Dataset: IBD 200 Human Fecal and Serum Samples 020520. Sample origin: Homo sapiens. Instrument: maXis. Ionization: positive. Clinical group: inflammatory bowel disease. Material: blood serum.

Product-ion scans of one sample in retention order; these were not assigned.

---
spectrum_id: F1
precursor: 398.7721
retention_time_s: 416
moz: [85.029,86.096,97.101,124.999,163.015,184.079,239.245,262.933,264.269,296.199,313.206,319.196,320.199,321.213,331.213,337.163,337.205,338.210,339.219,341.194,355.210,383.087,390.294]
y: [17,10,4,8,9,12,12,4,5,5,10,47,12,10,4,5,100,14,12,4,6,6,6]

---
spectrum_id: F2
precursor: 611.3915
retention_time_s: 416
moz: [104.105,162.945,184.071,341.306,506.287,562.307,609.325]
y: [79,58,35,62,100,34,57]

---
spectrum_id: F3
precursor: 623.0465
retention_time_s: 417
moz: [289.939,351.957,353.955,393.969,395.966,413.974,415.977,455.986,457.985,475.995,477.988,540.005,541.010,558.016,621.398]
y: [4,5,4,15,6,6,6,12,9,21,33,100,11,27,7]

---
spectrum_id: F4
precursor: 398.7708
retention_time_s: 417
moz: [71.073,86.096,124.999,163.016,166.063,184.074,253.136,295.198,313.204,314.207,319.196,320.199,331.212,337.205,338.203,339.213,343.187,346.659,355.225]
y: [6,35,4,6,5,11,4,9,16,5,63,10,11,100,17,8,5,4,6]

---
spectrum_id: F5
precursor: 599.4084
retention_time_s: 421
moz: [89.060,145.086,145.121,147.100,193.139,313.157,314.155,324.873,597.367]
y: [30,24,30,28,22,100,26,19,24]

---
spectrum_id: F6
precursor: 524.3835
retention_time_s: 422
moz: [86.096,104.107,124.999,184.073,185.076,341.305,506.361]
y: [6,30,6,100,6,4,4]

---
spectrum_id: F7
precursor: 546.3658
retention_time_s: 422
moz: [86.097,104.107,146.981,341.306,342.312,487.279,488.283,489.288]
y: [6,48,18,18,4,100,27,5]

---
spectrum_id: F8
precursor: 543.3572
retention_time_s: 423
moz: [86.096,104.107,105.109,146.981,341.303,487.280,488.285,506.355,513.808,514.311]
y: [9,61,4,3,4,100,13,9,6,3]

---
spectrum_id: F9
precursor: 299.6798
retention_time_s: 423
moz: [86.096,104.106,112.990,124.999,131.001,136.931,154.938,158.038,162.945,180.962,184.072,192.955,198.967,208.001,210.968,230.946,240.095,296.058]
y: [10,38,55,20,15,16,11,13,23,12,100,24,9,9,13,8,13,12]

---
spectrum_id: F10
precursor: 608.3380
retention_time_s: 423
moz: [86.097,99.078,104.107,146.983,254.993,267.158,277.096,286.040,421.200,447.220,459.220,465.227,466.235,477.238,487.284,488.282,489.296,495.246,503.241,506.297,507.293,510.767,511.288,546.353,547.354,562.313,563.322]
y: [12,4,100,6,5,5,6,5,5,10,10,6,5,13,21,22,7,7,10,19,11,9,7,10,13,22,8]

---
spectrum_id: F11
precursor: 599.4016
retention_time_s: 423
moz: [104.107,105.112,313.154,314.069,350.137,484.809,504.786,506.294,506.361,510.768,511.271,512.770,546.348,562.312,596.380,596.887]
y: [100,11,11,10,11,10,9,14,10,11,23,13,18,15,18,10]

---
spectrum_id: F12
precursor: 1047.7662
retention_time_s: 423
moz: [104.106,506.364,524.373,525.376,526.369,546.357,547.357,627.477]
y: [31,4,100,35,7,9,5,6]

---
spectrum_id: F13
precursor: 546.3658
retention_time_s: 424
moz: [86.096,104.107,105.109,146.981,184.073,341.305,342.308,487.279,488.282,489.284,506.361]
y: [6,50,4,17,3,14,4,100,27,5,4]

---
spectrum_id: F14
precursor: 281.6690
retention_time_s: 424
moz: [85.103,86.096,104.107,112.991,113.991,118.922,124.999,130.999,135.923,136.931,139.029,149.005,154.941,162.948,180.956,184.073,185.072,192.958,198.966,208.009,210.967,216.977,222.025,228.978,236.984,240.032]
y: [6,9,48,29,3,5,17,12,4,16,9,5,9,19,20,100,3,8,8,7,11,3,3,6,4,4]

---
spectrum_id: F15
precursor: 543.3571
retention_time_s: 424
moz: [86.096,104.106,146.981,341.304,487.280,488.283,506.363,513.811,514.310]
y: [4,70,4,3,100,17,4,5,5]

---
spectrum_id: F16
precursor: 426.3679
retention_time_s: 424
moz: [71.071,85.028,86.032,86.094,104.109,109.101,125.000,162.944,163.012,165.020,184.072,319.185,337.207,343.193,344.198,361.202,362.205,367.283]
y: [6,100,11,11,8,7,29,12,7,6,12,6,8,61,26,13,6,6]

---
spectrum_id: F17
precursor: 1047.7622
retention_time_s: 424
moz: [104.106,105.112,184.074,524.370,525.376,526.372,546.352,547.356,627.467,780.559]
y: [20,3,3,100,30,4,11,5,4,4]

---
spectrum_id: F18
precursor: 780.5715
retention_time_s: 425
moz: [86.097,146.981,184.073,575.508,576.504,597.487,598.492,721.479,722.485,723.489]
y: [5,24,100,7,3,18,8,22,12,3]

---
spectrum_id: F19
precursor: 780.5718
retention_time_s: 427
moz: [86.097,104.106,123.116,146.982,184.072,185.080,502.332,575.505,576.502,594.457,597.485,598.495,599.459,599.494,721.478,722.479,723.478]
y: [8,4,4,19,100,6,4,10,5,4,26,14,3,6,33,12,3]

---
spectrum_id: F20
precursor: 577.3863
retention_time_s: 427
moz: [104.106,159.136,523.286,534.511,575.871]
y: [75,100,60,69,69]

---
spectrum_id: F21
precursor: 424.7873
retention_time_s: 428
moz: [86.096,163.016,323.224,343.194,344.196,345.204,347.182,361.205,362.210,367.193,423.223]
y: [8,5,4,100,19,8,3,16,3,3,3]

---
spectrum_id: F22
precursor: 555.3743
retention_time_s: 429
moz: [115.111,226.956,253.139,350.892,487.463,552.348]
y: [100,99,84,80,86,84]

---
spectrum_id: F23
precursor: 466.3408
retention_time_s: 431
moz: [84.081,95.086,98.979,121.103,155.010,294.313,295.317,312.322,313.333,314.331,319.195,343.195,443.164]
y: [6,6,5,5,10,100,20,22,5,5,5,6,5]

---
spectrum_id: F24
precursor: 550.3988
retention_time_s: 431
moz: [86.095,104.107,125.001,184.073,185.075,367.327,478.335,509.311,532.385]
y: [9,33,6,100,11,4,3,3,5]

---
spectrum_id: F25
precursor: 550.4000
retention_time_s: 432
moz: [86.095,104.107,125.000,146.982,184.072,185.075,258.108,306.176,367.323,506.359,534.384,547.359]
y: [10,17,6,4,100,6,5,3,8,4,5,5]

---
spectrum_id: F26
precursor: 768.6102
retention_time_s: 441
moz: [146.979,184.073,185.072,186.075,597.496,625.510,758.571,765.541,766.551]
y: [8,100,9,5,8,7,7,14,12]

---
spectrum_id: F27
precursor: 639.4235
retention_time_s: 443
moz: [184.081,365.230,372.371,606.384,621.156]
y: [100,85,76,71,85]

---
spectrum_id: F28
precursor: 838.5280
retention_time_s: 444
moz: [146.979,184.073,185.078,478.342,502.330,575.509,576.508,578.249,597.501,651.526,776.598,777.593,780.550,781.565,783.554,834.524,834.601,835.651,836.614]
y: [9,100,9,6,10,20,5,5,6,6,6,6,39,23,6,6,14,6,7]

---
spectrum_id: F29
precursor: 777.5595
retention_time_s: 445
moz: [184.071,185.074,576.518,578.966,582.677,597.490,598.482,635.527,664.745,721.479,722.494,723.476,723.531,727.593,774.509,774.593,775.002,775.520,775.606]
y: [100,12,8,9,7,21,8,7,8,61,22,8,7,7,13,17,7,8,10]

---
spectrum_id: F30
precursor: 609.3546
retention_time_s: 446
moz: [200.951,340.879,606.397,606.904,607.326]
y: [35,37,89,47,100]

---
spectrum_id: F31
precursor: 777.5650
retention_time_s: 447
moz: [133.084,146.981,158.963,177.111,184.072,185.076,191.125,277.955,575.502,597.496,598.497,721.481,722.480,723.496,773.621,774.512,774.582,774.998,775.512]
y: [9,15,8,7,100,18,7,7,13,22,8,62,33,18,15,7,18,14,8]

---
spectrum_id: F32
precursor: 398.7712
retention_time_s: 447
moz: [86.096,125.001,150.047,162.944,163.013,181.027,184.074,198.969,295.193,313.205,319.194,320.198,321.206,331.215,337.204,338.210,339.217,340.211,355.218]
y: [18,9,3,4,14,9,7,5,16,11,78,22,6,4,100,17,7,4,13]

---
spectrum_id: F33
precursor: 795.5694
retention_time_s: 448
moz: [86.095,124.999,184.072,502.323,503.331,506.361,721.481,758.577]
y: [6,4,100,5,6,4,4,5]

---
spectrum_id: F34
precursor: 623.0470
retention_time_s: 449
moz: [184.072,287.947,289.944,331.950,353.956,393.970,413.977,415.972,455.986,457.987,475.996,477.986,540.006,541.011,558.016]
y: [8,7,8,9,5,25,22,15,27,8,23,36,100,14,40]

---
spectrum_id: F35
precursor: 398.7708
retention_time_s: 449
moz: [86.096,125.000,163.014,181.036,184.077,271.145,295.189,313.206,319.194,320.197,321.209,331.210,337.204,338.209,339.217,343.194,355.215,356.219]
y: [18,15,17,3,11,3,6,8,73,16,10,7,100,23,15,4,8,5]

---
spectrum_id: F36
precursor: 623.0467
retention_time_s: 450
moz: [184.074,290.927,329.958,331.954,351.962,353.957,373.963,393.972,413.976,415.973,416.955,455.985,457.983,475.993,477.990,478.980,540.007,541.007,558.017,559.019,619.451,620.440]
y: [5,8,5,10,7,6,7,18,9,11,5,22,9,16,34,6,100,14,33,5,8,5]

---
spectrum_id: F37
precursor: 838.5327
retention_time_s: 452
moz: [146.978,184.072,185.072,202.122,575.499,576.496,577.517,598.491,652.530,721.476,775.520,776.509,776.586,780.549,781.564,782.573,796.508,832.589,834.497,834.588,835.503,835.580,835.677,836.615,836.661]
y: [10,100,7,6,16,6,7,5,6,9,6,9,10,52,17,20,7,10,6,15,8,8,10,5,6]

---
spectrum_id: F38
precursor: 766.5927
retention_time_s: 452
moz: [184.073,185.078,186.075,199.149,625.510,627.547,758.558,759.574,762.596,766.592]
y: [100,22,6,4,14,5,4,4,7,5]

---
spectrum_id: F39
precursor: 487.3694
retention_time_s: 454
moz: [97.101,125.094,162.986,171.103,245.218,257.173,483.138,485.314]
y: [40,42,36,41,40,62,39,100]

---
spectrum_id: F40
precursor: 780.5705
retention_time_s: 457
moz: [86.096,146.981,184.072,465.240,575.500,576.504,577.515,597.485,598.490,599.500,721.478,722.486,723.490,724.493]
y: [6,39,100,5,9,4,5,37,11,9,38,24,11,4]
